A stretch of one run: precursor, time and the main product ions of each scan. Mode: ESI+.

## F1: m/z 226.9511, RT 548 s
158.9640: 100; 90.9762: 77; 108.0458: 40; 90.9920: 39; 114.9576: 38; 163.9675: 34; 115.9680: 34; 181.9989: 34; 145.9534: 31; 101.9695: 28; 184.9884: 28; 186.9766: 24; 179.9743: 23; 140.9982: 19; 144.9512: 17; 143.9549: 16; 99.9660: 15

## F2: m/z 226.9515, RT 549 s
90.9769: 100; 143.9645: 59; 158.9623: 54; 98.9588: 39; 114.9534: 38; 142.9929: 37; 140.9959: 34; 184.9908: 34; 115.9638: 31; 145.9535: 30; 132.9673: 27; 225.1901: 23; 184.2102: 17

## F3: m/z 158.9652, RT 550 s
90.9756: 100; 89.7391: 38; 104.0782: 5

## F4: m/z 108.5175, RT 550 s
99.5134: 100; 98.0139: 48

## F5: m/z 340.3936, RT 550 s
340.3946: 100; 295.0189: 10; 338.3323: 10; 80.9486: 9; 190.9021: 9; 153.1516: 8; 208.9060: 8; 321.3657: 8; 338.3526: 7; 337.2485: 7; 252.8648: 7; 237.8909: 6; 338.3397: 6; 338.1070: 6; 266.9037: 6; 337.7379: 4

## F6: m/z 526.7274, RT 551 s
190.9007: 100; 184.8882: 69; 509.4266: 65; 145.0830: 62; 191.9004: 45; 457.8350: 45; 190.0214: 43; 288.8236: 42; 208.9100: 38; 345.7826: 37; 352.7988: 37; 323.8902: 36; 520.6332: 36; 90.9750: 35; 159.1356: 34; 144.0051: 33; 177.1110: 32; 506.5501: 32; 524.4024: 32; 391.7780: 32; 493.6666: 32; 266.9135: 31; 344.7778: 30; 367.8798: 29; 360.8709: 27; 381.3307: 27; 422.7154: 27; 483.9664: 27

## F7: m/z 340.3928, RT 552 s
340.3961: 100; 238.7472: 16; 252.8901: 16; 183.2079: 13; 304.1716: 13; 132.9834: 12; 173.0235: 11; 316.8592: 11; 191.9032: 10; 289.2224: 9; 338.3520: 9; 105.0336: 8; 304.3069: 8; 190.8980: 8; 213.1338: 8; 284.8172: 7; 216.9263: 6; 320.3295: 4; 264.7613: 3

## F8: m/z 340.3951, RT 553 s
340.3941: 100; 135.0062: 12; 263.0240: 12; 80.9451: 12; 338.0999: 11; 202.9950: 11; 338.3777: 10; 332.1606: 9; 190.8994: 9; 214.1421: 9; 90.9769: 9; 184.8882: 8; 262.0351: 8; 323.1395: 8; 125.9716: 7; 287.1639: 6; 335.8883: 5; 172.1434: 5; 91.0243: 4; 205.0309: 3

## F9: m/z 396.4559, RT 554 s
396.4560: 100; 90.9745: 20; 229.8802: 17; 394.3480: 15; 349.1884: 15; 228.8776: 15; 126.0318: 14; 132.9949: 14; 158.9602: 14; 298.8730: 14; 394.3835: 13; 229.0491: 12; 226.9476: 11; 226.9808: 11; 332.8240: 11; 189.0089: 10; 248.0357: 10; 187.0272: 10; 267.0891: 10; 330.8178: 10; 377.3235: 10; 380.3261: 9; 323.2610: 9; 322.2396: 8; 394.4534: 6; 227.2265: 6; 209.1360: 4; 288.1991: 2

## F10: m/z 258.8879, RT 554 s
90.9757: 100; 148.0143: 41; 208.9147: 26; 135.9665: 21; 218.8691: 20; 218.9191: 19; 253.9092: 18

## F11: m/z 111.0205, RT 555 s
100.9604: 100; 88.0074: 87

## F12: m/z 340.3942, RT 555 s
340.3915: 100; 184.8909: 12; 338.1108: 9; 226.9448: 9; 229.2748: 9; 208.9003: 8; 243.2127: 8; 185.8924: 7; 262.0222: 7; 270.8612: 7; 298.2512: 7; 107.9694: 6; 295.1215: 6; 313.9607: 6; 334.1308: 4

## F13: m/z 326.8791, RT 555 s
158.9628: 100; 261.8913: 74; 263.8931: 72; 128.9814: 53; 325.2728: 51; 284.9079: 42; 184.8855: 40; 176.8545: 39; 217.8790: 38; 198.8582: 38; 195.8699: 34; 235.8991: 34; 202.1093: 31; 216.8766: 28; 193.1279: 27; 281.7390: 27; 281.9126: 23; 305.1155: 23; 254.8699: 22; 90.9750: 16; 234.2015: 13; 234.7342: 12; 269.2017: 9

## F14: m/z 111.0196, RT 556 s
97.0068: 100; 100.0137: 75; 109.0255: 64

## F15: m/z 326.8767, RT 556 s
183.9675: 100; 144.0766: 98; 116.9697: 94; 281.8995: 94; 233.9063: 92; 261.8961: 91; 325.2618: 86; 158.9659: 81; 90.9778: 77; 105.1457: 73; 231.8616: 70; 263.8902: 69; 245.8737: 64; 302.9177: 64; 217.8906: 62; 304.9243: 61; 190.9048: 59; 305.8902: 59; 279.9033: 56; 185.0828: 52; 234.9778: 52; 242.8562: 50; 262.8916: 47; 325.1615: 47; 208.1108: 36; 280.9019: 23; 282.9347: 22; 325.2870: 17

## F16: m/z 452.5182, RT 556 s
452.5125: 100; 312.3654: 31; 405.3067: 28; 446.6813: 28; 407.3424: 24; 308.8317: 23; 284.8124: 22; 397.4329: 21; 170.1875: 19; 232.8980: 19; 136.0661: 19; 226.9663: 19; 300.8315: 18; 313.3670: 18; 382.7527: 17; 408.1693: 17; 391.1564: 16; 403.7473: 16; 450.5204: 16; 216.9146: 16; 285.8144: 15; 188.9268: 15; 284.6964: 14; 405.3507: 14; 312.9468: 12; 378.9701: 10; 404.7586: 10; 326.9276: 9

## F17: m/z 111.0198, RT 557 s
101.0063: 100; 89.0005: 92; 100.0118: 90; 97.0068: 86; 109.0192: 84; 97.9519: 64; 108.8781: 51; 88.8730: 43; 99.8647: 24

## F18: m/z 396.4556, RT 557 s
396.4543: 100; 394.3538: 86; 90.9769: 40; 226.9482: 30; 352.7971: 27; 394.4858: 26; 391.9078: 25; 158.9655: 24; 350.7910: 24; 284.8146: 22; 356.8413: 22; 206.9149: 21; 323.2572: 20; 359.8821: 19; 120.9880: 18; 172.1146: 17; 228.9135: 17; 267.2091: 17; 325.8286: 17; 151.0113: 16; 324.8103: 15; 370.7986: 13; 380.3956: 13; 191.9031: 12; 206.8909: 12; 275.8075: 12; 214.2234: 5; 227.9551: 5

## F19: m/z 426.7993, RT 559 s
424.4843: 100; 184.8889: 65; 190.8993: 54; 208.9089: 54; 242.8501: 46; 212.8842: 45; 357.8072: 45; 424.3520: 44; 312.8309: 39; 310.8369: 38; 298.3404: 37; 352.8906: 37; 90.9769: 36; 96.9187: 36; 403.0807: 35; 252.8743: 35; 270.8350: 35; 346.7778: 35; 369.2690: 34; 192.9042: 33; 425.2790: 33; 402.7534: 28; 341.7834: 25; 118.1448: 25; 258.8876: 20; 117.8835: 16; 233.8213: 14

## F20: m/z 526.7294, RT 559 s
190.9016: 100; 352.8121: 80; 191.9087: 78; 192.9511: 72; 239.1529: 68; 249.1829: 67; 256.9656: 66; 208.9146: 65; 439.8729: 65; 158.9626: 64; 460.7706: 61; 240.9702: 58; 511.3399: 56; 258.0056: 55; 184.8882: 53; 320.8599: 53; 507.4185: 53; 382.3485: 52; 524.5552: 51; 252.8806: 49; 368.7917: 49; 485.3758: 49; 358.8308: 48; 431.7471: 47; 458.8438: 47; 128.9543: 46; 303.1670: 45; 175.0481: 44

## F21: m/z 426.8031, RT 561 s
425.2796: 100; 424.4895: 75; 190.9350: 60; 184.8900: 52; 381.3267: 51; 147.0121: 50; 371.7906: 44; 188.9076: 37; 303.8249: 37; 259.1659: 36; 260.1429: 36; 90.9768: 35; 397.2268: 34; 363.7807: 33; 242.8500: 33; 387.3206: 33; 190.9020: 30; 216.9292: 30; 263.1011: 29; 122.0289: 28; 164.9022: 27; 384.2009: 20; 384.8987: 10; 336.0702: 8

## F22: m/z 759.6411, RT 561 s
759.6490: 100; 337.1060: 74; 400.6734: 59; 571.3779: 49; 283.1788: 44; 488.7890: 42; 120.9880: 41; 184.9989: 41; 284.8106: 40; 530.7746: 40; 226.9447: 39; 216.9212: 39; 275.1508: 37; 215.1438: 36; 367.6814: 35; 410.7478: 35; 103.0747: 34; 252.8742: 34; 254.8729: 34; 321.2800: 34; 369.8345: 34; 352.8045: 33; 365.8577: 33; 432.7140: 32; 619.5440: 32; 629.0111: 32; 107.9632: 31; 158.9651: 31

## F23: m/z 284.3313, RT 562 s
284.3320: 100; 238.8731: 34; 279.9066: 31; 268.9032: 23; 190.8663: 22; 100.9564: 22; 261.8965: 21; 251.9078: 20; 239.1590: 18; 201.9821: 18; 243.8766: 16; 225.1395: 14; 262.8981: 12; 216.9218: 12; 80.9486: 12; 227.9821: 11; 90.9750: 7; 234.9016: 5; 231.8979: 5

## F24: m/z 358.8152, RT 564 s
190.9029: 100; 189.8846: 81; 242.8538: 69; 148.9446: 52; 210.1580: 40; 351.8610: 40; 188.9052: 39; 159.9997: 38; 345.2029: 38; 202.8988: 35; 284.8444: 33; 184.8897: 32; 310.8267: 28; 357.1461: 28; 168.2043: 14; 151.0629: 11; 189.9997: 9; 308.1792: 5

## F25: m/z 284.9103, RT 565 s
261.8926: 100; 281.9091: 76; 187.8735: 55; 148.9638: 54; 230.8939: 50; 249.2204: 45; 220.8734: 43; 216.9166: 42; 233.8957: 42; 267.8984: 37; 116.9722: 36; 80.9468: 35; 263.8908: 30; 211.8818: 21

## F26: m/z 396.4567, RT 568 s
396.4566: 100; 394.3506: 13; 158.9625: 4; 226.9532: 2; 394.4445: 1; 322.2464: 1; 307.2894: 1; 276.1211: 1; 370.7755: 1; 352.7986: 1; 250.1376: 1; 284.8137: 1; 353.3162: 1; 90.9768: 1; 208.9116: 1; 221.7813: 1; 303.2464: 1; 294.7150: 1; 392.6873: 1; 345.8120: 1; 96.8932: 1; 323.2530: 1; 393.0734: 1; 288.7627: 1; 329.2428: 1

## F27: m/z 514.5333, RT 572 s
514.5344: 100; 511.5923: 95; 512.5950: 18; 262.2531: 12; 512.5204: 10; 291.2830: 7; 258.3045: 6; 286.2582: 6; 270.3215: 5; 272.3144: 5; 398.9284: 5; 260.2359: 5; 242.8407: 5; 285.3413: 5; 133.0980: 5; 511.0087: 5; 330.8103: 4; 361.3582: 4; 473.6914: 4; 321.0556: 4; 408.8002: 4; 208.8743: 4; 290.2860: 4; 380.8222: 4; 181.9481: 4; 256.2968: 4; 387.3950: 4; 263.2584: 4

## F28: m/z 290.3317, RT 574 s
290.3315: 100; 163.1817: 2; 288.3204: 2; 226.2564: 2; 284.3443: 2; 199.2171: 2; 288.8305: 2; 268.3040: 2; 184.2129: 2; 156.1727: 2; 240.2547: 2

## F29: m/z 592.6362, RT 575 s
592.6395: 100; 563.9749: 13; 87.0421: 12; 298.3447: 12; 590.6303: 11; 147.0483: 11; 590.4425: 9; 589.4155: 9; 326.3671: 9; 387.1486: 9; 340.3661: 9; 353.8995: 9; 574.0947: 9; 218.9248: 9; 136.0081: 8; 410.7600: 8; 589.6168: 7; 324.3769: 7; 158.9576: 7; 556.5543: 7; 397.7738: 6; 522.8264: 6; 580.6197: 5; 425.3476: 5; 200.2032: 5; 308.3080: 4; 527.8613: 3

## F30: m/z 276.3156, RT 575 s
276.3147: 100; 243.2806: 17; 266.2805: 16; 270.3248: 12

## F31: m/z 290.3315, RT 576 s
290.3301: 100; 164.1883: 4; 174.0685: 3; 178.2027: 3; 281.2954: 3; 278.7804: 3; 254.2831: 2; 196.8616: 2; 170.1927: 2; 240.2609: 2; 282.3166: 2; 163.1811: 2

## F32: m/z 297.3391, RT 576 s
297.3394: 100; 284.3343: 22; 170.1927: 12; 240.2702: 10; 283.3028: 9; 212.2321: 9; 294.3126: 8; 287.2818: 7; 90.9769: 7; 213.2412: 7; 254.2905: 7; 97.0989: 7; 184.8855: 6; 182.8960: 6; 162.9120: 6; 211.0493: 6; 295.1590: 6

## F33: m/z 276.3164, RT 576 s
276.3155: 100; 254.2945: 19; 107.9632: 19; 223.7873: 13; 253.8711: 12; 184.8909: 11; 206.8938: 11; 268.3120: 11; 270.3315: 4

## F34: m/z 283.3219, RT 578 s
283.3250: 100; 281.8117: 38; 243.8730: 14

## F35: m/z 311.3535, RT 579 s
311.3557: 100; 309.8068: 23; 280.2422: 20; 256.2614: 18; 107.9651: 17; 174.9348: 14; 226.9594: 9; 298.3466: 9; 300.0524: 8; 212.2405: 8; 184.8878: 6; 253.2249: 4

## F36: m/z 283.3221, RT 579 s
283.3235: 100; 143.9214: 42; 90.9748: 29; 257.2967: 26; 208.1134: 16; 261.9027: 15; 236.9930: 14; 239.9247: 12; 148.9369: 9

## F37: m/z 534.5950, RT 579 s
534.5977: 100; 284.3307: 31; 216.9319: 27; 250.8579: 18; 298.3425: 17; 418.8042: 17; 282.3209: 16; 306.8954: 16; 507.9687: 16; 319.9448: 15; 530.5862: 15; 206.8906: 15; 532.5909: 13; 273.9482: 12; 486.8126: 12; 285.3504: 12; 228.1980: 11; 532.8416: 11; 200.9857: 10; 300.3107: 8; 531.5620: 6; 317.9673: 5

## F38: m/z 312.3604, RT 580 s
312.3614: 100; 223.9568: 14; 298.3459: 12; 299.3484: 11; 295.9210: 11; 226.2474: 9; 310.1712: 8; 80.9522: 7; 212.2320: 7; 296.1433: 6; 226.2863: 4; 245.9703: 4

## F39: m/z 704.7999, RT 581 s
704.7973: 100; 628.0593: 29; 388.7617: 21; 480.5524: 20; 217.0815: 19; 190.0186: 18; 468.8193: 18; 403.2641: 17; 358.7591: 16; 534.4864: 16; 534.5967: 16; 452.5164: 16; 479.5415: 16; 476.5168: 14; 587.5958: 14; 398.7776: 13; 474.2455: 13; 430.9088: 13; 409.7654: 12; 342.7653: 11; 702.2346: 10; 657.7210: 8; 431.9452: 2

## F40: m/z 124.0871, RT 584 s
124.0885: 100; 123.9659: 48; 124.1109: 37

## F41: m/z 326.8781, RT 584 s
158.9671: 100; 90.9759: 69; 325.3732: 58; 279.9034: 48; 141.8684: 38; 261.8935: 37; 233.9034: 36; 208.9147: 32; 218.8779: 32; 194.8613: 31; 213.1222: 4

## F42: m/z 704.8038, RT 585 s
704.8027: 100; 226.9516: 34; 452.5230: 30; 670.4695: 22; 634.9709: 20; 523.5922: 19; 295.0985: 19; 659.4582: 17; 566.8937: 17; 409.2681: 16; 456.8376: 16; 133.0847: 15; 679.4666: 15; 352.8097: 15; 481.5615: 15; 636.8358: 14; 702.5185: 14; 503.7817: 13; 386.7707: 13; 569.6850: 13; 371.2174: 7; 698.5124: 7; 424.0382: 7; 701.5315: 6; 520.7757: 4

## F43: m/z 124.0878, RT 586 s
124.0890: 100; 99.7539: 20

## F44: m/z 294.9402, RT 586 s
226.9537: 100; 90.9763: 69; 158.9647: 48; 128.1051: 46; 145.1242: 39; 154.8643: 39; 250.8623: 32; 151.0706: 26; 184.8861: 25

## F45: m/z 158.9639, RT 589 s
90.9755: 100; 135.9639: 37; 91.0716: 10

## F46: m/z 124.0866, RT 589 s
124.0858: 100; 81.4555: 53

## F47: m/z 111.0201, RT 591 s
109.5177: 100

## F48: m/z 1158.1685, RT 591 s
522.5948: 100; 523.5975: 35; 524.5989: 11; 999.3649: 5; 245.1815: 5; 379.8248: 4; 1099.7025: 4; 395.0258: 4; 352.8185: 4; 501.5275: 4; 658.1424: 4; 891.1055: 4; 309.3691: 4; 420.3020: 4; 299.3601: 3; 514.8372: 3; 517.7823: 3; 300.0175: 3; 353.3228: 3; 522.1977: 3

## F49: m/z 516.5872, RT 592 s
268.2981: 100; 218.9271: 95; 226.9509: 91; 230.9144: 91; 283.0242: 91; 299.0541: 88; 252.8798: 86; 298.3533: 84; 243.9100: 80; 352.9006: 80; 228.9670: 79; 243.9348: 79; 270.3200: 77; 296.3307: 77; 282.9740: 70; 258.0047: 61; 462.8368: 59; 219.1331: 54; 312.9600: 54; 416.0417: 48; 216.9269: 43; 323.2956: 20; 353.1024: 11

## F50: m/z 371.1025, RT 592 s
355.0794: 100; 369.4308: 76; 213.0263: 51; 248.9882: 36; 285.0077: 36; 355.1204: 35; 368.4197: 35; 250.9652: 30; 266.9999: 30; 268.2662: 26; 281.0452: 26; 249.9899: 25; 299.0549: 25; 371.1010: 25; 369.2994: 23; 357.0666: 22; 353.0622: 22; 234.1070: 17; 243.9354: 17

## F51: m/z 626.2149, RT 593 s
223.0695: 100; 355.0663: 86; 535.5944: 74; 359.0365: 72; 356.0741: 59; 225.0417: 59; 297.0814: 59; 373.1044: 57; 226.9476: 56; 299.0628: 50; 301.0574: 48; 429.0770: 47; 283.0918: 46; 300.0688: 44; 282.3230: 44; 191.9995: 42; 227.0362: 41; 281.0497: 41; 115.0813: 40; 205.1104: 40; 316.3037: 39; 285.0124: 38; 430.1085: 38; 558.8358: 38; 181.9534: 38; 488.7801: 37; 286.0093: 36; 318.7231: 34

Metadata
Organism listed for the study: Homo sapiens
Instrument: maXis
This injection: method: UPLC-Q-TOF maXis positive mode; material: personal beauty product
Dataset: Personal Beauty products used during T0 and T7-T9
